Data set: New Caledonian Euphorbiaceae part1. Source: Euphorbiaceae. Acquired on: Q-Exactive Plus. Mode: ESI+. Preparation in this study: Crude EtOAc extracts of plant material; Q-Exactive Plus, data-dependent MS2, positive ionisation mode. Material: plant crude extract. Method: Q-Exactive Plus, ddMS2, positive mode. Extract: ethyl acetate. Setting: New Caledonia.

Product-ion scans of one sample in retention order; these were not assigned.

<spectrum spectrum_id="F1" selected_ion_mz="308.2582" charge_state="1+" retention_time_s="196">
<mz_array>67.055 79.055 81.070 88.076 93.070 95.086 96.089 100.076 107.086 109.101 121.101 163.148 182.154 308.258</mz_array>
<intensity_array>1147 325 1121 891 1046 10000 362 3062 794 1082 1851 781 407 7856</intensity_array>
</spectrum>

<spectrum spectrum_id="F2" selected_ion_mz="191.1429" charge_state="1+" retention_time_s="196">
<mz_array>61.011 67.055 69.070 71.050 85.065 91.054 93.070 95.086 97.065 105.070 105.963 107.086 109.101 119.086 121.065 121.101 123.080 131.085 133.101 135.080 135.116 145.101 147.117 149.096 149.133 150.951 173.132 191.143</mz_array>
<intensity_array>1687 1721 1159 3276 1639 681 1225 1783 1667 2113 2133 8569 8525 870 1185 7173 1805 3987 4761 2109 1681 1273 3169 1265 2465 2185 5220 10000</intensity_array>
</spectrum>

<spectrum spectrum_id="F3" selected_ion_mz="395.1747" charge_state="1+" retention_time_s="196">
<mz_array>98.097 99.100 182.154 311.116 312.120</mz_array>
<intensity_array>10000 426 1544 5347 557</intensity_array>
</spectrum>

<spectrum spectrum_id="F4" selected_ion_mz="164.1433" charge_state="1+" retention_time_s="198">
<mz_array>55.935 72.938 84.960 90.948 105.935 107.086 113.964 117.069 119.085 121.101 123.044 123.955 131.974 135.945 140.972 145.064 164.143</mz_array>
<intensity_array>659 1183 520 948 294 140 4548 148 147 283 142 144 1328 154 145 178 10000</intensity_array>
</spectrum>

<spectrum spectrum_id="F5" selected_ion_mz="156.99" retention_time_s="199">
<mz_array>53.940 72.938 74.938 78.997 92.948 97.008 106.992 110.071 113.964 115.964 125.002 126.955 133.950 133.975</mz_array>
<intensity_array>554 336 2257 969 760 3201 6465 385 312 7285 10000 678 352 1740</intensity_array>
</spectrum>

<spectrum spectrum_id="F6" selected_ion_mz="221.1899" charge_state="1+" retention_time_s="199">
<mz_array>84.960 101.949 119.961 133.101 137.096 174.985 198.001 199.857 221.190</mz_array>
<intensity_array>162 141 113 136 128 1414 166 137 10000</intensity_array>
</spectrum>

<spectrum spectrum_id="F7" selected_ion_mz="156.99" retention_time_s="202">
<mz_array>53.940 74.938 78.997 92.948 97.008 106.992 110.071 113.964 115.964 125.002 126.955 133.950 133.974</mz_array>
<intensity_array>522 2122 1268 687 3035 6362 511 321 6704 10000 668 311 1611</intensity_array>
</spectrum>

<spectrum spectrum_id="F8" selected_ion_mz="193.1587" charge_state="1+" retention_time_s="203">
<mz_array>58.066 61.011 81.070 93.070 95.086 105.070 107.086 107.960 109.065 119.086 121.102 123.080 123.117 133.064 133.101 135.044 135.117 136.120 137.096 141.969 175.148 188.924 193.158</mz_array>
<intensity_array>957 475 498 1636 920 797 3267 2146 490 2318 699 701 672 829 3682 3142 10000 551 2192 584 4724 679 5205</intensity_array>
</spectrum>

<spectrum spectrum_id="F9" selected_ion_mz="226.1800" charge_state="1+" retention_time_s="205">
<mz_array>55.055 57.071 67.055 69.070 71.086 79.055 81.070 83.086 93.070 95.086 97.065 97.101 100.076 107.086 109.101 111.080 114.091 121.101 124.112 125.096 135.116 138.127 163.148 173.133 180.174 181.160 181.176 226.180</mz_array>
<intensity_array>2603 2223 2852 3186 1181 1263 6494 8379 2747 5771 1509 5063 1642 4595 1407 1775 1203 3362 1823 1581 966 1241 5566 1249 10000 1306 1311 3708</intensity_array>
</spectrum>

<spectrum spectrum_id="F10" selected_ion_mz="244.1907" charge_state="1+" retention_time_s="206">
<mz_array>69.070 78.036 81.070 83.086 95.086 97.101 107.086 121.101 133.994 163.148 180.174 210.884 220.905 221.930 226.179 233.899</mz_array>
<intensity_array>1554 1452 2155 3458 1811 2952 3125 3170 1432 2160 10000 1805 2020 3114 8701 2280</intensity_array>
</spectrum>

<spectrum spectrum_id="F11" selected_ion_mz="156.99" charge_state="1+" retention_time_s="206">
<mz_array>53.940 72.938 74.938 78.997 92.948 97.008 106.992 110.071 113.964 115.964 125.003 126.955 133.950 133.974</mz_array>
<intensity_array>513 356 2087 1031 659 2920 6611 442 323 7012 10000 591 380 1843</intensity_array>
</spectrum>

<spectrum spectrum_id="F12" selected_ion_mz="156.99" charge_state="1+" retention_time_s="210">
<mz_array>53.940 72.938 74.938 78.997 92.948 97.008 106.992 110.071 113.964 115.964 125.002 126.955 133.974</mz_array>
<intensity_array>472 392 2263 1129 784 2878 6538 468 370 7974 10000 765 1902</intensity_array>
</spectrum>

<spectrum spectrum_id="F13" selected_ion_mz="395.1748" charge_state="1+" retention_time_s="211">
<mz_array>98.097 99.100 182.154 311.117 312.119</mz_array>
<intensity_array>10000 437 1602 4851 354</intensity_array>
</spectrum>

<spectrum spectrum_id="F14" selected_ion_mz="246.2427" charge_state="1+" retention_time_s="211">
<mz_array>57.070 70.065 71.086 85.101 88.076 98.097 102.091 106.087 164.933 183.925 202.217 223.919 228.232 246.242</mz_array>
<intensity_array>279 289 96 60 1227 65 490 890 71 139 66 88 984 10000</intensity_array>
</spectrum>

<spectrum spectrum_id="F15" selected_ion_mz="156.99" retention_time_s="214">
<mz_array>53.940 72.938 74.938 78.997 92.948 97.008 106.992 110.071 113.964 115.964 125.002 126.955 133.950 133.974 144.966</mz_array>
<intensity_array>484 336 2347 990 891 3030 6484 429 363 7715 10000 679 344 1852 301</intensity_array>
</spectrum>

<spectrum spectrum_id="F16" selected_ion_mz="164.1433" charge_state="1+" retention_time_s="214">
<mz_array>55.935 72.938 84.960 90.948 105.935 107.086 113.964 131.974 140.971 164.143</mz_array>
<intensity_array>555 1543 366 829 322 331 5229 1675 249 10000</intensity_array>
</spectrum>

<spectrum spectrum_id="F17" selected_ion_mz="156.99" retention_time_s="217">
<mz_array>53.940 72.938 74.938 78.997 92.948 97.008 106.992 110.071 113.964 114.967 115.964 125.002 126.955 133.950 133.974</mz_array>
<intensity_array>457 323 2515 1083 881 2957 6396 447 347 315 8408 10000 654 308 1975</intensity_array>
</spectrum>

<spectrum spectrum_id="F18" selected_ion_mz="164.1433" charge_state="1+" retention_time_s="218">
<mz_array>55.935 72.938 84.960 90.948 100.024 107.086 113.964 131.974 140.972 164.143</mz_array>
<intensity_array>587 1434 290 667 406 274 5063 1785 286 10000</intensity_array>
</spectrum>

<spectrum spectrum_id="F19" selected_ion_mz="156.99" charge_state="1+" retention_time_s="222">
<mz_array>53.940 72.938 74.938 78.997 92.948 97.008 106.992 110.071 115.964 125.003 126.956 133.950 133.975</mz_array>
<intensity_array>396 374 2460 831 796 2986 6489 435 7749 10000 588 369 1715</intensity_array>
</spectrum>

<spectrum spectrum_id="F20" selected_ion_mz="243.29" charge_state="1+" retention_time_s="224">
<mz_array>59.911 89.940 107.085 135.080 142.159 143.162 184.206 186.222 187.225 203.104 209.885 210.882 233.899 238.878 243.287</mz_array>
<intensity_array>148 145 152 173 4746 261 1263 2956 300 312 181 179 212 170 10000</intensity_array>
</spectrum>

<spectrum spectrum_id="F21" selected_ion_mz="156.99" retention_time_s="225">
<mz_array>53.940 72.938 74.938 78.997 92.948 97.008 106.992 110.071 113.964 115.964 125.003 126.955 133.950 133.975</mz_array>
<intensity_array>473 305 2686 926 941 2776 6353 433 371 8755 10000 605 325 1942</intensity_array>
</spectrum>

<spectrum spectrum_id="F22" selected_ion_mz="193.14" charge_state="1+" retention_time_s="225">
<mz_array>72.045 100.076 119.049 120.052 193.142</mz_array>
<intensity_array>383 713 10000 1575 1057</intensity_array>
</spectrum>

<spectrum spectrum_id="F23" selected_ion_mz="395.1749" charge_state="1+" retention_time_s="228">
<mz_array>98.097 99.100 182.154 311.116 312.121</mz_array>
<intensity_array>10000 351 1594 5391 644</intensity_array>
</spectrum>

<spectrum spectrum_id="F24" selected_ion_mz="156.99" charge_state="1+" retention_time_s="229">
<mz_array>53.940 72.938 74.938 78.997 92.948 97.008 106.992 110.071 113.964 115.964 125.002 126.955 133.974</mz_array>
<intensity_array>380 361 2542 1123 911 2947 6348 418 431 8604 10000 660 2079</intensity_array>
</spectrum>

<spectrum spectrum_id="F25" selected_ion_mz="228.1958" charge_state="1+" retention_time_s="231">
<mz_array>55.055 57.034 57.070 67.055 69.070 81.070 83.086 85.065 93.070 95.086 96.089 97.065 97.101 105.070 107.086 109.101 110.105 111.080 119.085 121.101 123.117 133.101 135.116 137.096 151.148 175.148 210.186 212.065</mz_array>
<intensity_array>2065 419 490 5283 2118 5220 5757 408 1119 10000 347 456 2472 400 511 7720 316 604 1410 400 1032 1462 463 396 387 1986 329 409</intensity_array>
</spectrum>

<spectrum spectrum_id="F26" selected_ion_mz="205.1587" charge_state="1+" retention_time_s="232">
<mz_array>71.050 81.070 91.054 93.070 95.049 95.086 99.081 105.070 107.085 109.065 109.101 111.080 113.096 113.964 119.085 121.101 131.085 131.974 145.101 147.117 149.096 159.117 161.133 163.148 182.915 187.148 188.151 205.158</mz_array>
<intensity_array>1649 1008 331 735 361 1329 322 2145 772 205 212 212 1694 778 697 678 1000 356 2080 3254 173 376 504 522 362 4626 207 10000</intensity_array>
</spectrum>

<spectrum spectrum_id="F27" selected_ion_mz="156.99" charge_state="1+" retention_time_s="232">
<mz_array>53.940 57.071 72.938 74.938 78.997 92.948 97.008 102.092 106.992 110.072 113.964 115.964 125.002 126.955 133.950 133.975</mz_array>
<intensity_array>372 424 379 2827 1024 1052 2754 1761 6294 431 413 9521 10000 642 323 1998</intensity_array>
</spectrum>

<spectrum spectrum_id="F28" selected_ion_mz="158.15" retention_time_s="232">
<mz_array>55.935 57.071 64.053 70.958 72.938 73.945 76.933 78.997 88.969 89.940 90.948 97.008 102.092 106.992 107.951 114.972 117.935 117.960 125.003 125.961 128.951 135.945 135.970 146.961 153.956 158.154</mz_array>
<intensity_array>5806 767 361 329 796 521 750 1187 1015 372 1260 3130 3000 6406 1104 1027 344 2524 10000 943 6938 3372 496 2827 1638 6919</intensity_array>
</spectrum>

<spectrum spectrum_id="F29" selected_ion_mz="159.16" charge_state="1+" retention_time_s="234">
<mz_array>55.935 57.071 70.958 72.938 73.945 76.933 88.969 89.940 90.948 97.008 102.092 103.095 105.935 106.992 107.951 113.964 114.972 117.935 117.960 125.003 125.961 128.951 131.974 135.945 135.969 146.961 153.956 159.157</mz_array>
<intensity_array>7971 3060 433 1281 727 1085 1381 614 1911 519 10000 913 383 809 1647 717 1407 494 3477 1327 1170 9635 310 4847 707 3685 2269 3993</intensity_array>
</spectrum>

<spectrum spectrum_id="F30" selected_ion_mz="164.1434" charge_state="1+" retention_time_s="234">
<mz_array>55.935 63.908 63.912 72.938 81.070 84.960 90.948 95.086 100.024 107.086 113.964 119.085 131.974 164.143</mz_array>
<intensity_array>550 548 430 1832 222 250 817 218 332 336 5957 231 2056 10000</intensity_array>
</spectrum>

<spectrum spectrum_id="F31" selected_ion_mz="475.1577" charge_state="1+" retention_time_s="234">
<mz_array>68.072 129.161 314.250 318.735 359.347 475.157</mz_array>
<intensity_array>184 199 210 215 205 10000</intensity_array>
</spectrum>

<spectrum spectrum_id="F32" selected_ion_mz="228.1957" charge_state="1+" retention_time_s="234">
<mz_array>55.055 67.055 69.070 79.055 81.070 83.086 85.065 91.054 93.070 95.086 96.089 97.065 97.101 107.086 109.101 110.105 111.081 119.086 123.081 123.117 133.101 137.096 147.117 149.132 151.149 175.148 193.159 210.185</mz_array>
<intensity_array>1901 3293 2432 462 4380 4985 675 436 1196 10000 509 723 2791 724 6416 396 628 1289 529 686 1431 374 620 556 526 2324 474 504</intensity_array>
</spectrum>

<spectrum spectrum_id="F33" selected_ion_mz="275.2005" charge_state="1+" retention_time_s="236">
<mz_array>55.055 67.055 69.070 79.055 81.070 83.086 91.055 93.070 95.086 105.070 107.086 109.102 119.086 131.086 133.101 135.116 145.101 147.116 157.101 159.117 161.132 173.133 175.110 208.883 226.893 243.224 257.191 275.200</mz_array>
<intensity_array>2091 652 1342 806 3142 979 4844 2698 2644 7954 1244 706 6489 1378 10000 648 4219 6719 717 2712 1421 1232 608 2170 2722 596 1081 7612</intensity_array>
</spectrum>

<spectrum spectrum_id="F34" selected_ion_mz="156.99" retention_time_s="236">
<mz_array>53.940 57.071 72.938 74.938 78.997 92.948 97.008 102.092 106.992 110.071 113.964 115.964 125.002 126.955 133.974</mz_array>
<intensity_array>415 698 414 2681 1138 861 3062 3123 6108 445 401 8999 10000 544 2152</intensity_array>
</spectrum>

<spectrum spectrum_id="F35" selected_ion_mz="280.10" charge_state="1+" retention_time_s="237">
<mz_array>201.046 202.050 219.057 220.060 280.096</mz_array>
<intensity_array>1934 399 8828 1840 10000</intensity_array>
</spectrum>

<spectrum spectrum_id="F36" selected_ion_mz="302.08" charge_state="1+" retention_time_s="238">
<mz_array>62.019 108.099 233.179 289.112 302.079</mz_array>
<intensity_array>958 836 843 919 10000</intensity_array>
</spectrum>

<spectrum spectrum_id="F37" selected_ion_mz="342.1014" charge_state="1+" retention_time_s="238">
<mz_array>56.026 107.085 141.875 151.075 193.196 215.994 220.902 240.233 241.806 301.075 305.964 308.210 332.819</mz_array>
<intensity_array>503 591 522 615 594 612 580 850 537 10000 606 590 614</intensity_array>
</spectrum>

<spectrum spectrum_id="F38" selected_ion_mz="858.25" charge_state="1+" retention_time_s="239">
<mz_array>301.075 302.078</mz_array>
<intensity_array>10000 3264</intensity_array>
</spectrum>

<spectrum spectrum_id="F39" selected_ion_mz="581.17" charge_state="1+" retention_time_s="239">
<mz_array>301.075 302.078 303.082</mz_array>
<intensity_array>8135 10000 1971</intensity_array>
</spectrum>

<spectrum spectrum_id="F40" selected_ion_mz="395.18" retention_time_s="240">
<mz_array>98.097 99.100 182.154 242.002 311.117 312.120 350.016 352.031 384.020</mz_array>
<intensity_array>10000 393 1666 870 5151 572 458 516 395</intensity_array>
</spectrum>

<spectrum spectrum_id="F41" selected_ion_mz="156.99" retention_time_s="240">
<mz_array>53.940 72.938 74.938 78.998 92.948 97.008 102.092 106.992 110.071 113.964 115.964 125.003 126.956 133.975</mz_array>
<intensity_array>370 409 2991 930 1018 2457 758 5728 388 378 10000 9067 505 2510</intensity_array>
</spectrum>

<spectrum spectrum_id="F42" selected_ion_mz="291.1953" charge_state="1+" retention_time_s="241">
<mz_array>55.055 57.034 67.055 79.055 81.070 83.086 91.055 93.070 95.086 97.102 105.070 107.086 109.065 117.070 119.086 121.065 121.101 125.096 131.085 135.080 145.101 147.080 149.096 157.101 161.096 249.149 273.185 291.195</mz_array>
<intensity_array>4570 3413 4475 5571 8179 3206 3582 4587 3088 4626 4473 4963 5161 5630 9736 3325 3083 3313 5752 10000 7192 6694 3250 2759 4531 2532 3755 3062</intensity_array>
</spectrum>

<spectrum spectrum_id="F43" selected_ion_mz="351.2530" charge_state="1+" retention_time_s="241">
<mz_array>67.055 69.070 79.055 81.070 91.055 93.070 95.086 105.070 107.086 109.101 119.086 121.101 131.086 133.101 135.117 143.086 145.101 147.117 149.132 157.101 159.117 161.133 171.117 175.148 185.133 199.148 241.195 259.206</mz_array>
<intensity_array>3760 2195 5068 6157 3792 9019 6094 5571 5571 2213 8364 6157 3140 9766 7056 2113 3433 9570 2974 1073 3696 7515 3232 3364 3228 2152 3850 10000</intensity_array>
</spectrum>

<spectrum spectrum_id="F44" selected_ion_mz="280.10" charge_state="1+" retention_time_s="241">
<mz_array>201.046 202.049 219.057 220.060 280.096</mz_array>
<intensity_array>3802 744 7064 1414 10000</intensity_array>
</spectrum>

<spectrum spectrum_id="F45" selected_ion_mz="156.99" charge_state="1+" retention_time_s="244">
<mz_array>53.940 72.938 74.938 78.997 92.948 97.008 102.092 106.992 110.071 113.964 115.964 125.002 126.955 133.975</mz_array>
<intensity_array>389 427 2944 1099 1013 2693 524 5869 454 377 10000 9468 547 2390</intensity_array>
</spectrum>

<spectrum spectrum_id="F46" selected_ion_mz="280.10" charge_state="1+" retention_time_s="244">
<mz_array>149.023 201.046 202.049 219.057 220.060 280.096</mz_array>
<intensity_array>689 1821 438 8332 1913 10000</intensity_array>
</spectrum>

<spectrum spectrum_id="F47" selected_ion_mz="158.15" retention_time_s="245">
<mz_array>55.935 70.958 72.938 73.945 76.933 78.997 88.969 89.940 90.948 94.944 97.008 102.092 106.992 107.951 114.972 117.960 125.003 125.961 128.951 135.945 135.970 146.961 153.956 158.154</mz_array>
<intensity_array>5415 325 732 547 932 1125 1046 363 1182 347 3074 654 6431 1154 884 2817 10000 922 6768 3484 649 2693 1677 1769</intensity_array>
</spectrum>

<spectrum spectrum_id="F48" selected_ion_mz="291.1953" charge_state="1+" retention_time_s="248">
<mz_array>55.055 67.055 69.070 79.055 81.070 83.086 91.054 93.070 95.086 97.101 105.070 107.049 107.086 109.065 117.070 119.086 121.065 121.101 125.096 131.085 133.101 135.080 145.101 147.080 157.101 161.096 171.117 273.184</mz_array>
<intensity_array>3362 3867 1632 4680 8262 3596 3274 3916 4260 5684 2292 1656 4980 1919 3250 10000 2500 2272 3821 3669 1541 3132 4312 9810 1746 2305 1641 3665</intensity_array>
</spectrum>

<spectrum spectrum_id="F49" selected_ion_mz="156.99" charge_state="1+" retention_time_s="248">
<mz_array>53.940 72.938 74.938 78.997 92.948 97.008 102.091 106.992 110.071 113.964 114.966 115.964 125.002 126.955 133.975</mz_array>
<intensity_array>359 314 3003 951 1050 2344 427 5522 414 324 327 10000 8799 457 2238</intensity_array>
</spectrum>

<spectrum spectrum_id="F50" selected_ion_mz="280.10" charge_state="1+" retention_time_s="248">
<mz_array>64.072 64.076 149.023 201.046 219.057 220.060 280.096</mz_array>
<intensity_array>490 942 1422 1839 8289 1655 10000</intensity_array>
</spectrum>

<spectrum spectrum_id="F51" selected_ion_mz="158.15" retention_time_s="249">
<mz_array>55.935 72.938 73.945 76.933 78.997 88.969 89.940 90.948 94.944 97.008 102.092 106.992 107.951 114.972 117.935 117.960 125.003 125.961 128.951 135.945 135.970 146.961 153.956 158.154</mz_array>
<intensity_array>5449 788 442 900 1065 911 364 1200 325 3018 634 6284 984 825 331 3042 10000 837 6270 3220 752 2593 1505 1276</intensity_array>
</spectrum>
